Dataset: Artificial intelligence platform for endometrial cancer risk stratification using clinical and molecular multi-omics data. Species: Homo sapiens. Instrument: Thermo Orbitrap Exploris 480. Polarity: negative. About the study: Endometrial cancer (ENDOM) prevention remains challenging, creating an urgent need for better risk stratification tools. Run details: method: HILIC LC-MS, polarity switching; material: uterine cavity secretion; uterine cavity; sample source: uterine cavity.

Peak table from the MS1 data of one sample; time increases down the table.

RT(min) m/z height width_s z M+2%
2.10 740.523 2.1e6 16 1 -
2.10 814.560 1.8e6 17 1 -
2.10 280.067 1.0e6 32 - -
2.10 177.023 7.6e5 24 - -
2.10 898.579 6.7e5 13 1 -
2.10 890.576 6.1e5 15 - -
2.11 507.273 2.5e6 13 1 -
2.11 249.019 1.0e6 13 - -
2.11 802.559 8.7e5 12 - -
2.11 552.273 5.9e5 49 - -
2.11 671.465 3.6e5 10 - -
2.12 174.056 8.6e5 18 - -
2.12 158.046 6.0e5 15 - -
2.13 528.273 1.2e6 47 - -
2.13 83.991 5.8e5 20 - -
2.13 149.028 5.2e5 11 - -
2.13 130.066 4.4e5 11 - -
2.14 85.030 3.8e6 50 - -
2.14 114.056 8.3e5 14 - -
2.14 74.001 6.2e5 22 - -
2.16 141.017 3.2e6 30 - -
2.16 101.007 5.7e5 22 - -
2.16 173.118 5.3e5 9 - -
2.16 375.275 4.2e5 10 - -
2.17 253.121 1.9e6 24 - -
2.17 385.289 1.3e6 26 - -
2.17 177.040 8.5e5 49 - -
2.17 144.030 7.8e5 64 - -
2.17 87.012 5.7e5 7 - -
2.18 506.289 2.2e6 30 1 -
2.18 498.289 6.9e5 22 - -
2.18 307.228 3.7e5 17 - -
2.18 123.020 3.6e5 42 - -
2.18 865.578 3.6e5 7 - -
2.19 508.305 4.2e6 30 1 7
2.19 204.067 3.4e6 29 1 -
2.19 480.273 2.4e6 23 1 -
2.19 158.061 9.0e5 18 - -
2.19 886.551 6.5e5 25 1 -
2.19 114.020 6.5e5 53 - -
2.19 125.036 4.6e5 47 - -
2.19 868.609 3.7e5 11 - -
2.20 126.002 3.5e6 11 - -
2.20 790.562 2.0e6 9 1 -
2.20 483.273 1.3e6 9 1 -
2.20 788.547 8.2e5 7 1 -
2.20 230.015 4.2e5 29 - -
2.21 169.992 1.5e6 9 - -
2.21 276.030 1.0e6 40 - -
2.21 504.273 6.9e5 30 - -
2.21 206.082 5.0e5 69 - -
2.21 858.522 4.8e5 43 - -
2.22 71.050 5.0e5 8 - -
2.22 283.049 4.5e5 38 - -
2.22 405.155 4.2e5 7 - -
2.23 116.973 4.6e5 4 - -
2.24 791.519 4.1e5 3 - -
2.25 766.508 1.8e6 6 1 48
2.25 819.549 9.6e5 28 - -
2.25 229.031 8.6e5 34 - -
2.27 714.508 1.5e6 11 1 -
2.27 717.527 9.9e5 12 - -
2.27 198.018 7.8e5 10 - -
2.27 187.088 5.1e5 18 - -
2.27 790.515 4.6e5 5 - -
2.28 230.025 3.5e6 31 - -
2.28 196.843 1.8e6 9 - -
2.28 198.840 1.4e6 9 - -
2.28 425.328 3.7e5 9 - -
2.28 356.091 3.6e5 15 - -
2.29 257.078 1.3e6 12 - -
2.29 764.495 1.1e6 7 1 -
2.29 605.406 6.4e5 17 - -
2.29 419.258 5.6e5 23 - -
2.29 850.488 4.8e5 7 - -
2.29 421.333 4.8e5 18 - -
2.30 293.055 3.5e6 9 - -
2.30 183.007 2.6e6 29 - -
2.30 575.468 2.6e6 16 1 -
2.30 716.523 2.1e6 13 - -
2.30 539.432 1.6e6 29 - -
2.30 577.484 1.5e6 18 1 -
2.30 795.532 1.3e6 11 1 -
2.30 545.421 1.1e6 17 1 -
2.30 820.559 1.1e6 20 - -
2.30 473.364 1.1e6 11 1 -
2.30 567.463 9.3e5 31 - -
2.30 547.437 9.0e5 21 - -
2.30 332.134 7.7e5 40 - -
2.30 515.374 7.4e5 29 1 -
2.30 269.130 7.1e5 28 - -
2.30 369.156 6.5e5 10 - -
2.30 507.371 6.0e5 17 - -
2.30 232.029 5.3e5 21 - -
2.30 457.186 5.1e5 14 - -
2.30 401.049 4.3e5 8 - -
2.30 531.076 4.2e5 27 - -
2.30 475.379 4.0e5 13 - -
2.30 357.109 4.0e5 25 - -
2.30 531.369 3.8e5 25 - -
2.30 226.028 3.6e5 34 - -
2.30 166.062 3.5e5 27 - -
2.31 591.463 4.2e6 27 1 -
2.31 519.406 3.9e6 25 1 -
2.31 595.494 3.9e6 27 1 10
2.31 463.344 3.8e6 27 1 -
2.31 465.359 3.7e6 27 1 -
2.31 573.453 3.5e6 15 1 -
2.31 108.902 3.3e6 4 - -
2.31 357.258 1.8e6 9 - -
2.31 535.402 1.6e6 27 - -
2.31 493.390 1.5e6 27 1 -
2.31 437.328 1.4e6 18 - -
2.31 461.328 1.3e6 27 1 -
2.31 589.447 1.1e6 17 1 -
2.31 509.385 1.0e6 27 1 -
2.31 295.052 9.9e5 9 1 -
2.31 533.385 9.1e5 24 1 -
2.31 433.333 7.3e5 15 1 -
2.31 451.343 5.6e5 24 - -
2.31 718.535 4.3e5 12 - -
2.31 505.354 4.2e5 21 - -
2.31 210.017 4.0e5 20 - -
2.32 521.422 1.7e6 25 - -
2.32 443.317 9.7e5 17 1 -
2.32 449.364 6.5e5 21 - -
2.32 266.044 5.8e5 27 - -
2.32 353.233 5.1e5 13 - -
2.32 320.114 4.6e5 23 - -
2.32 607.458 4.3e5 18 - -
2.32 551.468 4.0e5 20 - -
2.33 551.379 1.8e6 7 1 -
2.33 591.391 1.2e6 21 1 -
2.33 185.004 7.9e5 31 - -
2.33 579.499 5.6e5 11 - -
2.34 185.022 9.0e5 26 - -
2.34 358.262 4.2e5 13 - -
2.34 112.896 4.2e5 15 - -
2.35 371.039 6.9e5 17 - -
2.35 566.451 4.3e5 9 - -
2.37 96.922 2.0e6 22 - -
2.37 177.128 1.3e6 18 - -
2.37 155.866 9.5e5 29 - -
2.37 251.079 9.4e5 11 - -
2.37 522.425 6.6e5 13 - -
2.37 669.347 4.7e5 11 - -
2.37 261.055 4.7e5 16 - -
2.37 496.305 4.4e5 10 - -
2.37 848.522 4.1e5 7 - -
2.37 571.437 4.0e5 11 - -
2.37 568.466 4.0e5 23 - -
2.37 690.508 3.9e5 7 - -
2.37 611.488 3.6e5 21 - -
2.38 281.089 1.7e6 11 - -
2.38 153.869 1.4e6 29 - -
2.38 485.385 4.2e5 25 - -
2.38 438.331 4.2e5 17 - -
2.38 116.004 3.8e5 15 - -
2.39 110.899 2.3e6 17 - -
2.39 419.302 4.8e5 17 - -
2.40 124.991 3.9e6 9 - -
2.43 233.114 1.8e6 11 1 -
2.43 623.437 3.9e5 7 - -
2.44 206.103 4.1e5 13 - -
2.48 317.066 1.4e6 12 - -
2.49 319.063 4.4e5 11 - -
2.50 238.049 1.0e6 9 - -
2.51 489.359 2.7e6 16 1 -
2.51 168.034 1.4e6 10 - -
2.52 888.530 5.6e5 7 1 -
2.52 713.373 3.7e5 13 - -
2.54 777.564 6.6e5 12 - -
2.55 772.529 1.7e6 11 1 -
2.55 774.544 1.7e6 12 1 -
2.55 824.538 9.4e5 10 1 -
2.56 803.538 9.4e5 7 - -
2.56 852.569 9.3e5 10 1 -
2.56 854.579 5.4e5 9 - -
2.56 197.973 4.6e5 17 - -
2.58 750.544 5.2e6 11 1 -
2.58 800.536 5.0e6 9 1 -
2.58 826.553 1.6e6 13 1 -
2.58 864.531 1.2e6 9 1 -
2.58 463.327 9.0e5 13 1 -
2.58 892.562 5.0e5 10 1 -
2.58 441.359 4.1e5 10 - -
2.59 563.432 5.0e5 14 - -
2.59 427.262 4.0e5 11 - -
2.60 868.562 5.0e6 11 1 51
2.60 748.528 4.4e6 12 1 -
2.60 866.547 2.7e6 10 1 -
2.60 445.296 5.3e5 9 - -
2.61 746.513 5.1e6 11 1 -
2.61 228.161 4.1e6 30 1 -
2.61 828.569 4.0e6 11 1 42
2.61 491.375 3.1e6 29 1 -
2.61 723.517 3.0e6 11 - -
2.61 778.576 2.6e6 11 1 17
2.61 595.406 1.9e6 6 1 -
2.61 776.561 1.5e6 13 - -
